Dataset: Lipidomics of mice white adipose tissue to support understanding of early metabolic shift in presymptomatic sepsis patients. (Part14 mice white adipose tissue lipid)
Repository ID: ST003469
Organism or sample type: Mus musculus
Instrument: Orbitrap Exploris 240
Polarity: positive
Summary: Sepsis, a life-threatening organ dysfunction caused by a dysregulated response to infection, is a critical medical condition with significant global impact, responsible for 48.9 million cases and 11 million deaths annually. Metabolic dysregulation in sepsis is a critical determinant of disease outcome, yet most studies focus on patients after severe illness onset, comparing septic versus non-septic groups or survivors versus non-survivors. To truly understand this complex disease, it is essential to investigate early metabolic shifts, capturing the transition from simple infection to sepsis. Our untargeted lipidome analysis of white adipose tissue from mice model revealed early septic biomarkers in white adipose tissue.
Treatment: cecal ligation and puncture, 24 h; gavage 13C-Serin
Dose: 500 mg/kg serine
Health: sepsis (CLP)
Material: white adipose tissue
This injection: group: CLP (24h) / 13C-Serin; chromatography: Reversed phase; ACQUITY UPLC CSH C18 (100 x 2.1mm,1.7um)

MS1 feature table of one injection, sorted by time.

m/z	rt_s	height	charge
934.624	222	8.2e5	1
424.379	223	1.5e6	1
502.344	223	1.1e6	1
429.334	223	6.6e5	1
456.368	223	1.8e6	-
754.538	223	1.6e6	1
407.352	223	1.1e6	-
484.401	223	7.0e5	-
388.394	224	1.0e6	-
707.169	225	2.6e6	1
710.476	225	2.1e6	-
687.186	225	4.3e6	1
355.070	225	3.2e6	-
203.086	225	2.5e6	-
463.131	225	1.8e6	1
225.043	225	1.6e6	-
356.071	225	1.3e6	-
686.187	226	5.6e6	-
223.064	226	5.0e6	-
315.093	226	3.7e6	1
703.150	226	3.3e6	-
580.433	226	2.7e6	1
297.082	226	2.3e6	1
429.088	226	2.0e6	-
299.062	226	1.9e6	-
729.225	226	1.5e6	-
718.228	226	1.4e6	-
743.240	226	1.4e6	-
716.229	226	1.4e6	-
359.028	226	1.4e6	-
564.402	226	1.1e6	-
430.090	226	1.0e6	-
519.139	226	1.0e6	-
588.403	226	7.2e5	-
593.158	227	5.1e6	1
403.357	227	8.7e5	-
238.253	227	7.6e5	-
628.194	227	2.6e6	-
447.308	227	1.9e6	1
629.195	227	1.9e6	-
442.353	227	1.6e6	1
630.193	227	1.6e6	1
463.282	227	1.2e6	1
412.379	228	2.1e6	1
417.334	228	1.2e6	1
468.441	228	1.2e6	-
778.558	228	7.0e5	-
395.352	229	1.9e6	-
596.488	229	9.4e5	1
656.226	229	1.0e6	-
568.458	229	7.0e5	-
389.303	229	6.7e5	-
762.507	230	3.7e6	1
528.462	230	1.5e6	1
556.493	230	1.1e6	1
285.206	230	8.9e5	1
728.522	230	7.3e5	1
505.387	231	1.7e6	1
257.211	231	1.5e6	1
572.423	231	5.9e6	1
499.334	231	3.1e6	1
419.292	232	4.5e6	1
783.647	232	1.6e6	1
544.391	232	1.6e6	1
424.379	232	1.5e6	1
207.174	232	1.3e6	1
436.379	232	1.0e6	1
464.410	232	8.8e5	1
354.409	233	8.3e5	1
225.221	234	1.3e6	1
438.395	234	1.1e6	1
363.326	234	9.4e5	1
393.336	235	3.2e6	1
415.318	235	1.1e6	1
466.426	235	9.7e5	1
675.676	237	1.7e6	1
560.423	237	9.4e5	1
338.342	237	4.9e6	1
340.394	237	1.5e6	1
688.161	238	2.1e6	-
689.162	238	1.6e6	1
449.324	239	6.7e5	1
738.507	239	4.2e6	1
543.402	239	2.0e6	1
538.447	239	1.3e6	1
295.227	239	1.2e6	1
566.478	239	1.1e6	1
447.383	239	8.1e5	1
732.496	239	7.1e5	1
784.548	239	6.6e5	1
594.509	240	1.0e6	1
410.318	240	6.9e5	1
530.457	240	6.6e5	1
435.308	240	8.5e5	1
665.523	240	6.9e5	1
596.489	241	1.2e6	1
568.458	241	6.9e5	1
540.426	242	1.6e6	1
393.336	242	1.1e6	1
201.112	242	6.5e5	-
764.522	242	3.9e6	1
405.335	242	1.1e6	-
428.410	242	1.0e6	1
503.406	242	9.4e5	1
786.504	242	9.2e5	1
412.378	242	9.2e5	1
383.352	243	4.8e6	1
586.438	243	3.5e6	1
513.349	243	2.7e6	1
400.379	243	2.5e6	1
510.416	243	1.5e6	1
515.371	243	1.5e6	1
225.221	243	1.5e6	1
456.441	243	1.3e6	1
463.415	243	1.1e6	-
748.548	243	9.1e5	1
734.508	243	8.6e5	1
669.154	243	8.1e5	1
523.377	243	7.6e5	1
531.345	243	6.6e5	-
515.407	243	6.5e5	1
507.402	244	4.7e6	1
556.494	244	3.2e6	1
528.462	244	3.1e6	1
500.431	244	2.5e6	1
483.404	244	1.8e6	1
530.478	244	1.7e6	1
521.360	244	1.7e6	1
421.367	244	1.3e6	1
542.478	244	1.3e6	1
545.418	244	1.2e6	1
544.494	244	8.9e5	1
203.179	244	5.9e6	1
441.373	244	3.7e6	1
251.201	244	1.6e6	1
716.486	244	7.2e5	1
363.326	244	6.7e5	1
440.410	245	1.5e6	1
533.421	245	7.0e5	1
403.318	246	4.0e6	1
398.363	246	3.1e6	1
381.336	246	3.0e6	1
454.426	246	2.5e6	1
419.292	246	1.2e6	1
490.426	246	7.1e5	1
497.339	246	4.7e6	1
524.395	246	2.0e6	1
202.078	246	1.9e6	-
517.437	246	1.4e6	1
502.425	246	1.2e6	1
566.442	246	8.3e5	1
730.538	246	6.9e5	-
219.174	247	4.2e6	1
205.195	247	3.6e6	1
667.177	248	2.3e6	1
705.214	248	1.2e6	1
700.491	248	1.4e6	1
297.279	248	8.1e5	1
754.560	249	1.7e6	1
400.379	249	1.7e6	1
312.326	249	6.5e5	1
201.112	250	6.2e6	1
405.334	250	1.1e6	1
519.139	250	5.6e6	1
456.368	250	4.5e6	1
461.324	250	4.2e6	1
503.887	250	3.6e6	2
477.298	250	3.1e6	1
238.253	250	2.1e6	1
1006.767	250	1.3e6	1
624.255	250	9.6e5	1
664.491	251	7.7e5	1
531.402	252	6.6e5	1
424.379	253	1.1e6	1
421.368	253	8.5e5	1
452.410	253	8.4e5	1
209.190	254	1.8e6	1
401.303	254	1.2e6	1
403.319	254	1.1e6	1
708.496	254	1.1e6	1
704.522	255	9.2e5	1
764.522	256	1.2e6	1
690.450	256	2.8e6	1
440.410	256	2.8e6	1
417.334	256	2.2e6	1
726.506	256	9.0e5	1
433.308	256	6.5e5	1
428.411	257	1.3e6	1
405.334	258	1.9e6	1
567.439	258	1.6e6	1
400.379	258	1.5e6	1
442.426	258	8.4e5	1
456.442	258	7.8e5	1
421.308	258	6.6e5	1
383.352	258	6.5e5	1
666.450	258	1.4e6	1
710.509	259	1.2e6	1
622.505	259	7.1e5	1
431.350	260	5.5e6	1
468.441	260	3.9e6	1
